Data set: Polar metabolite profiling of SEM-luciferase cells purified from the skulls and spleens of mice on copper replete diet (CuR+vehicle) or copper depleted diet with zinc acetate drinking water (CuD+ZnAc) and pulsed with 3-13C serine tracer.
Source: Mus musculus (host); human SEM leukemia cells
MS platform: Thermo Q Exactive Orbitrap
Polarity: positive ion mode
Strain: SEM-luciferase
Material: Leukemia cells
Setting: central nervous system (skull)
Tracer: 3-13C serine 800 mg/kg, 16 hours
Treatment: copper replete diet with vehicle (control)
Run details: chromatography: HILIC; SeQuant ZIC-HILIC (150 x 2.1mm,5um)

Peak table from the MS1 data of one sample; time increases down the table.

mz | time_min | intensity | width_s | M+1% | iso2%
335.208 | 2.07 | 1.1e6 | 20 | - | -
784.459 | 2.07 | 8.9e5 | 15 | - | -
163.075 | 2.07 | 8.9e5 | 20 | - | -
398.304 | 2.07 | 7.4e5 | 22 | - | -
496.274 | 2.07 | 7.4e5 | 16 | - | -
368.260 | 2.07 | 6.5e5 | 16 | - | -
676.378 | 2.07 | 6.4e5 | 20 | - | -
474.262 | 2.07 | 6.4e5 | 17 | - | -
163.147 | 2.07 | 6.3e5 | 16 | - | -
118.065 | 2.07 | 5.9e5 | 28 | - | -
636.382 | 2.07 | 5.5e5 | 16 | - | -
368.701 | 2.07 | 4.9e5 | 11 | - | -
353.308 | 2.07 | 4.0e5 | 9 | - | -
517.087 | 2.07 | 3.8e5 | 8 | - | -
544.299 | 2.09 | 1.6e6 | 16 | 31 | -
548.329 | 2.09 | 1.3e6 | 11 | 24 | -
446.270 | 2.09 | 1.1e6 | 16 | - | -
592.355 | 2.09 | 1.1e6 | 15 | - | -
399.336 | 2.09 | 1.0e6 | 21 | - | -
426.334 | 2.09 | 9.6e5 | 22 | - | -
518.286 | 2.09 | 9.1e5 | 20 | - | -
540.296 | 2.09 | 8.8e5 | 16 | - | -
402.247 | 2.09 | 8.2e5 | 17 | - | -
370.276 | 2.09 | 7.8e5 | 14 | - | -
175.147 | 2.09 | 6.3e5 | 23 | - | -
192.137 | 2.09 | 6.1e5 | 23 | - | -
503.276 | 2.09 | 5.2e5 | 13 | - | -
304.288 | 2.09 | 5.0e5 | 60 | - | -
245.168 | 2.09 | 4.4e5 | 9 | - | -
123.080 | 2.09 | 4.2e5 | 51 | - | -
720.404 | 2.09 | 4.1e5 | 6 | - | -
141.138 | 2.09 | 4.0e5 | 61 | - | -
326.239 | 2.09 | 3.5e5 | 8 | - | -
348.048 | 2.11 | 1.4e6 | 11 | - | -
588.324 | 2.11 | 1.3e6 | 15 | 31 | -
504.307 | 2.11 | 1.2e6 | 11 | 29 | -
242.170 | 2.11 | 7.1e5 | 17 | - | -
295.200 | 2.11 | 6.6e5 | 16 | - | -
371.307 | 2.11 | 6.6e5 | 18 | - | -
358.227 | 2.11 | 6.5e5 | 16 | - | -
296.231 | 2.11 | 6.3e5 | 11 | - | -
252.151 | 2.11 | 5.7e5 | 9 | - | -
236.042 | 2.11 | 5.5e5 | 11 | - | -
670.206 | 2.11 | 4.8e5 | 11 | - | -
288.280 | 2.11 | 4.0e5 | 24 | - | -
207.016 | 2.11 | 3.7e5 | 9 | - | -
167.106 | 2.11 | 3.0e5 | 29 | - | -
301.273 | 2.11 | 2.8e5 | 10 | - | -
275.223 | 2.13 | 1.3e6 | 10 | - | -
250.171 | 2.13 | 5.7e5 | 15 | - | -
329.229 | 2.13 | 4.7e5 | 5 | - | -
184.169 | 2.13 | 4.2e5 | 9 | - | -
570.423 | 2.13 | 3.5e5 | 68 | - | -
314.205 | 2.13 | 3.3e5 | 9 | - | -
460.285 | 2.15 | 1.6e6 | 11 | 20 | -
216.193 | 2.15 | 1.5e6 | 11 | - | -
253.094 | 2.15 | 8.9e5 | 6 | - | -
344.263 | 2.15 | 7.6e5 | 14 | - | -
445.026 | 2.15 | 6.7e5 | 10 | - | -
455.222 | 2.15 | 5.3e5 | 11 | - | -
490.255 | 2.15 | 5.0e5 | 15 | - | -
255.200 | 2.15 | 3.3e5 | 10 | - | -
242.207 | 2.15 | 3.2e5 | 11 | - | -
155.106 | 2.15 | 3.0e5 | 10 | - | -
343.279 | 2.17 | 1.4e6 | 15 | - | -
415.231 | 2.17 | 1.2e6 | 13 | - | -
237.165 | 2.17 | 1.1e6 | 9 | - | -
163.132 | 2.17 | 1.1e6 | 10 | - | -
288.218 | 2.17 | 7.4e5 | 13 | - | -
446.234 | 2.17 | 6.0e5 | 15 | - | -
181.158 | 2.17 | 5.2e5 | 18 | - | -
310.210 | 2.17 | 4.9e5 | 18 | - | -
195.137 | 2.17 | 4.7e5 | 24 | - | -
274.249 | 2.17 | 4.2e5 | 21 | - | -
247.082 | 2.17 | 3.9e5 | 36 | - | -
211.094 | 2.17 | 3.4e5 | 13 | - | -
202.179 | 2.17 | 3.1e5 | 8 | - | -
456.254 | 2.19 | 1.4e6 | 11 | - | -
216.156 | 2.19 | 9.8e5 | 6 | - | -
411.200 | 2.19 | 9.4e5 | 8 | - | -
459.253 | 2.19 | 7.0e5 | 11 | - | -
316.209 | 2.19 | 4.4e5 | 5 | - | -
243.200 | 2.19 | 4.0e5 | 13 | - | -
310.099 | 2.19 | 3.1e5 | 59 | - | -
214.178 | 2.21 | 1.5e6 | 45 | - | -
146.117 | 2.21 | 1.2e6 | 9 | - | -
367.177 | 2.21 | 1.2e6 | 7 | - | -
412.232 | 2.21 | 1.1e6 | 8 | - | -
402.211 | 2.21 | 1.1e6 | 7 | - | -
869.205 | 2.21 | 9.4e5 | 6 | - | -
533.067 | 2.21 | 7.8e5 | 5 | - | -
261.209 | 2.21 | 6.8e5 | 7 | - | -
224.025 | 2.21 | 6.8e5 | 6 | - | -
514.188 | 2.21 | 5.7e5 | 6 | - | -
402.190 | 2.21 | 5.7e5 | 10 | - | -
258.162 | 2.21 | 5.7e5 | 14 | - | -
303.216 | 2.21 | 5.6e5 | 6 | - | -
125.015 | 2.21 | 4.1e5 | 15 | - | -
430.239 | 2.21 | 3.4e5 | 14 | - | -
360.258 | 2.21 | 3.1e5 | 7 | - | -
